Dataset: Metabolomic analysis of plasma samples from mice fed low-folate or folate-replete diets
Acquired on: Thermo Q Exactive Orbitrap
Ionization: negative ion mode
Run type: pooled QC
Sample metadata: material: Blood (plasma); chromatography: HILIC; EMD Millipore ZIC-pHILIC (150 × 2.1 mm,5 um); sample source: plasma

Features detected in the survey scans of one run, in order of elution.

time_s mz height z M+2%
5 93.019 1.9e4 - -
5 132.930 1.5e4 - -
9 517.854 1.7e4 - -
10 79.957 4.5e4 - -
21 125.900 5.7e4 - -
25 502.848 2.1e4 - -
25 255.881 1.9e4 - -
28 184.098 1.8e4 - -
29 483.884 1.7e4 - -
32 106.041 7.5e4 - -
32 136.052 3.6e4 - -
32 166.062 3.3e4 - -
32 132.057 3.0e4 - -
32 124.052 2.5e4 - -
32 152.045 2.1e4 - -
32 93.019 1.9e4 - -
32 97.041 1.8e4 - -
34 166.062 2.4e4 - -
36 282.901 1.8e4 - -
38 366.036 2.2e4 - -
38 498.834 1.6e4 - -
38 326.189 1.5e4 - -
40 352.859 2.3e4 - -
40 291.201 1.7e4 - -
46 430.837 1.5e4 - -
48 166.046 1.9e4 - -
48 312.973 1.5e4 - -
51 377.984 1.6e4 - -
51 461.859 1.5e4 - -
52 421.009 1.5e4 - -
54 166.062 2.4e4 - -
54 187.108 1.6e4 - -
54 381.863 1.5e4 - -
57 177.904 1.6e4 - -
61 178.055 2.0e4 - -
62 412.092 1.7e4 - -
62 600.800 1.7e4 - -
63 198.866 1.8e4 - -
63 155.002 1.7e4 - -
63 489.068 1.7e4 - -
